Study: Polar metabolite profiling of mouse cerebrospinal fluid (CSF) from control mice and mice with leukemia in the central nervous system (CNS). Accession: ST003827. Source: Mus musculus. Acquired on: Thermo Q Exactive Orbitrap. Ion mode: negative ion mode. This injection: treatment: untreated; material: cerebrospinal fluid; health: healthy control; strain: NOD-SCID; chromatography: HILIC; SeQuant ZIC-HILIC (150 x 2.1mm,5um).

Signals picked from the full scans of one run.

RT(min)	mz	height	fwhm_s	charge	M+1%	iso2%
17.59	534.814	4.7e5	8	-	-	-
17.59	575.790	4.6e5	13	-	-	-
17.60	681.757	5.5e5	16	-	-	-
17.61	355.873	5.5e6	17	1	9	-
17.61	375.870	5.2e6	16	1	9	-
17.61	562.800	3.7e6	18	1	7	-
17.61	734.738	1.8e6	19	-	-	-
17.61	668.765	9.3e5	18	1	8	23
17.61	342.884	9.1e5	16	-	-	-
17.61	260.952	7.3e5	12	-	-	-
17.64	628.773	4.3e6	18	1	9	7
17.64	162.968	9.2e5	18	-	-	-
17.64	774.731	5.9e5	16	-	-	-
17.64	351.874	5.4e5	20	-	-	-
17.64	227.966	5.1e5	20	-	-	-
17.67	522.807	5.3e6	20	-	-	-
17.67	284.898	1.6e6	22	-	-	-
17.67	312.875	1.0e6	25	-	-	-
17.67	644.747	7.1e5	18	-	-	-
17.67	245.909	4.8e5	20	-	-	-
17.68	418.841	8.2e5	20	-	-	-
17.68	438.930	6.0e5	25	-	-	-
17.69	145.014	1.2e6	11	-	-	-
17.69	162.954	8.9e5	10	-	-	-
17.69	352.869	7.2e5	18	-	-	-
17.69	648.769	5.5e5	14	1	29	-
17.69	157.012	4.7e5	8	-	-	-
17.69	356.375	4.6e5	16	-	-	-
17.69	110.991	4.4e5	6	-	-	-
17.72	306.986	3.3e6	5	1	10	8
17.72	257.982	3.1e6	5	1	12	-
17.72	416.948	2.9e6	4	1	19	12
17.72	129.019	1.7e6	5	-	-	-
17.72	259.984	1.6e6	13	-	-	-
17.72	219.969	1.6e6	19	-	-	-
17.72	362.993	1.5e6	4	1	21	107
17.72	275.013	1.4e6	3	-	-	-
17.72	456.940	1.1e6	5	1	21	-
17.72	426.938	9.2e5	4	-	-	-
17.72	288.896	8.8e5	19	-	-	-
17.72	206.912	8.5e5	27	-	-	-
17.72	350.976	7.6e5	13	1	15	-
17.72	343.968	7.2e5	3	1	25	-
17.72	372.958	7.0e5	24	-	-	-
17.72	432.921	6.6e5	16	1	35	18
17.72	750.714	6.2e5	14	-	-	-
17.72	259.961	5.3e5	18	-	-	-
17.74	363.860	9.1e5	18	1	14	-
17.74	578.774	7.7e5	14	-	-	-
17.74	856.678	6.4e5	19	-	-	-
17.76	226.018	5.4e6	99	1	11	-
17.76	472.809	1.1e6	19	-	-	-
17.77	246.904	1.3e6	22	-	-	-
17.77	538.780	1.1e6	18	1	8	-
17.77	180.932	7.0e5	24	-	-	-
17.77	383.857	5.9e5	19	-	-	-
17.80	326.852	1.9e6	19	-	-	-
17.80	129.019	1.8e6	6	-	-	-
17.80	160.950	1.3e6	35	-	-	-
17.82	366.845	1.7e6	20	-	-	-
17.82	432.817	1.7e6	22	-	-	-
17.82	200.942	6.4e5	29	-	-	-
17.85	182.931	4.3e6	27	-	-	-
17.85	138.942	3.4e6	21	-	-	-
17.85	95.986	1.6e6	21	-	-	-
17.85	145.014	1.5e6	6	-	-	-
17.85	275.013	1.0e6	7	1	12	-
17.88	139.976	2.5e6	29	-	-	-
17.88	260.880	1.8e6	20	-	-	-
17.90	116.960	3.4e6	31	-	-	-
17.90	220.887	1.7e6	19	-	-	-
17.90	72.970	6.2e5	29	-	-	-
17.93	127.004	4.6e5	11	-	-	-
17.99	145.014	2.0e6	7	-	-	-
18.01	362.994	1.2e6	3	1	15	61
18.01	416.948	9.4e5	3	1	11	7
18.01	257.982	9.3e5	3	1	21	-
18.01	275.013	8.8e5	3	1	13	-
18.04	129.019	2.1e6	52	-	-	-
18.07	89.024	2.7e6	129	-	-	-
18.07	127.004	5.1e5	8	-	-	-
18.20	395.969	1.8e6	6	-	-	-
18.20	257.982	5.0e5	4	1	14	10
18.31	306.986	1.6e6	3	1	15	-
18.31	145.014	1.5e6	28	-	-	-
18.31	362.994	9.8e5	5	-	-	-
18.31	364.991	8.3e5	3	1	14	10
18.31	257.982	7.5e5	3	1	12	-
18.31	426.938	6.9e5	4	-	-	-
18.31	127.004	5.1e5	7	-	-	-
18.44	306.986	1.4e6	3	1	14	1
18.44	416.948	4.9e5	3	1	15	-
18.44	257.982	4.7e5	3	1	14	-
18.53	87.009	6.2e5	191	-	-	-
18.55	362.994	1.9e6	3	1	15	60
18.55	306.986	1.7e6	3	1	12	10
18.55	426.938	1.3e6	3	1	18	14
18.55	275.013	1.1e6	3	1	12	3
18.55	257.982	5.8e5	3	1	13	-
18.55	416.948	4.5e5	3	1	19	11
